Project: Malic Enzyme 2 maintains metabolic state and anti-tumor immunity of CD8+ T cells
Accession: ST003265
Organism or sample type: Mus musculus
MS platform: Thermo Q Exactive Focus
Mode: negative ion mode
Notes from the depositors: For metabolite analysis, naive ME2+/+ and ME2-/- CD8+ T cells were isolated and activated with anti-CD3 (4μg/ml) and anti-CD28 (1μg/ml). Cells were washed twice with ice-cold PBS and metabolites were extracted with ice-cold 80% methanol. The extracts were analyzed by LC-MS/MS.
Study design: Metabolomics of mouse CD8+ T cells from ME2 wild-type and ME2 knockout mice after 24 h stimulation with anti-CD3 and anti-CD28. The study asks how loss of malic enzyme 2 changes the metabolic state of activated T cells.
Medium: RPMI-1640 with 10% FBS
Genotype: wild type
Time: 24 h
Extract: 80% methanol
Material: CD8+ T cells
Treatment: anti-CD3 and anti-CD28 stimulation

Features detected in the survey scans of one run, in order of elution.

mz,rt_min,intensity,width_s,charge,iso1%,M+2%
426.023,14.93,1.8e6,11,-,-,-
931.986,14.93,1.8e6,26,-,-,-
905.013,14.93,1.6e6,30,-,-,-
797.963,14.93,1.5e6,24,1,39,-
961.505,14.93,8.8e5,28,-,-,-
784.975,14.93,8.2e5,36,-,-,-
895.958,14.93,6.7e5,10,-,-,-
96.757,14.93,6.6e5,14,-,-,-
903.467,14.93,6.4e5,15,-,-,-
129.006,14.93,6.2e5,16,-,-,-
698.460,14.93,6.0e5,9,-,-,-
478.976,14.95,1.9e6,32,-,-,-
888.992,14.95,1.9e6,38,-,-,-
538.021,14.95,1.8e6,38,-,-,-
703.013,14.95,1.0e6,19,-,-,-
739.461,14.95,8.9e5,22,-,-,-
748.989,14.95,8.4e5,24,-,-,-
413.004,14.97,2.1e6,43,-,-,-
920.004,14.97,1.7e6,34,-,-,-
702.028,14.97,1.5e6,36,-,-,-
674.078,14.97,1.3e6,10,-,-,-
713.961,14.97,1.2e6,13,-,-,-
801.974,14.97,1.0e6,14,-,-,-
358.996,14.97,9.8e5,24,-,-,-
919.960,14.97,8.2e5,38,-,-,-
961.969,14.97,6.7e5,24,-,-,-
620.969,14.97,6.2e5,22,-,-,-
741.006,14.99,1.4e6,34,-,-,-
179.038,14.99,1.2e6,23,-,-,-
242.080,14.99,1.2e6,13,-,-,-
932.487,14.99,1.0e6,15,-,-,-
756.082,14.99,1.0e6,9,-,-,-
731.014,14.99,9.6e5,24,-,-,-
686.980,14.99,9.1e5,15,-,-,-
867.479,14.99,5.4e5,13,-,-,-
913.541,14.99,5.1e5,11,-,-,-
830.994,14.99,4.9e5,16,-,-,-
510.072,15.00,2.0e6,10,-,-,-
727.480,15.00,1.7e6,8,-,-,-
616.498,15.00,1.6e6,17,-,-,-
797.500,15.00,1.5e6,34,-,-,-
823.009,15.00,1.4e6,32,-,-,-
592.075,15.00,1.4e6,9,-,-,-
128.005,15.00,1.3e6,45,-,-,-
843.018,15.00,1.3e6,18,-,-,-
924.978,15.00,1.3e6,8,-,-,-
963.055,15.00,9.7e5,27,-,-,-
872.038,15.00,9.3e5,25,-,-,-
715.497,15.00,8.2e5,27,-,-,-
174.993,15.00,6.2e5,14,-,-,-
140.976,15.00,5.8e5,24,-,-,-
679.011,15.00,5.2e5,6,-,-,-
890.984,15.02,2.3e6,32,1,31,-
428.069,15.02,1.8e6,15,-,-,-
756.498,15.02,1.3e6,22,-,-,-
768.982,15.02,8.6e5,10,-,-,-
440.999,15.02,8.3e5,24,-,-,-
871.994,15.02,7.9e5,6,-,-,-
838.085,15.02,6.9e5,16,-,-,-
140.974,15.02,6.3e5,40,-,-,-
137.759,15.02,4.4e5,18,-,-,-
986.014,15.04,1.6e6,27,-,-,-
839.048,15.04,1.5e6,6,-,-,-
545.017,15.04,1.2e6,32,-,-,-
223.027,15.04,1.1e6,23,-,-,-
761.014,15.04,1.0e6,25,-,-,-
718.048,15.04,9.8e5,31,-,-,-
627.020,15.04,9.2e5,27,-,-,-
760.972,15.04,7.7e5,18,-,-,-
709.023,15.04,7.4e5,33,-,-,-
831.037,15.04,7.1e5,6,-,-,-
725.989,15.04,6.8e5,30,-,-,-
305.097,15.04,6.6e5,18,-,-,-
96.757,15.04,6.0e5,10,-,-,-
117.258,15.04,5.8e5,16,-,-,-
937.503,15.04,5.6e5,11,-,-,-
879.004,15.06,2.3e6,33,-,-,-
806.989,15.06,2.3e6,40,-,-,-
88.561,15.06,1.7e6,32,-,-,-
936.998,15.06,1.5e6,11,-,-,-
756.041,15.06,1.5e6,16,2,51,-
884.019,15.06,1.4e6,20,-,-,-
469.052,15.06,1.4e6,31,-,-,-
592.030,15.06,1.4e6,39,-,-,-
168.043,15.06,1.3e6,14,-,-,-
826.519,15.06,9.9e5,24,-,-,-
720.013,15.06,9.7e5,16,-,-,-
825.977,15.06,9.7e5,34,-,-,-
719.971,15.06,9.5e5,30,-,-,-
702.972,15.06,9.4e5,35,-,-,-
82.004,15.06,9.1e5,35,-,-,-
157.124,15.06,8.9e5,29,-,-,-
966.023,15.06,8.6e5,28,-,-,-
843.519,15.06,7.3e5,20,-,-,-
605.005,15.06,7.3e5,30,-,-,-
676.994,15.06,7.1e5,23,-,-,-
141.007,15.06,5.8e5,32,-,-,-
746.974,15.06,5.7e5,11,-,-,-
456.018,15.08,1.9e6,41,-,-,-
891.486,15.08,1.1e6,23,2,63,-
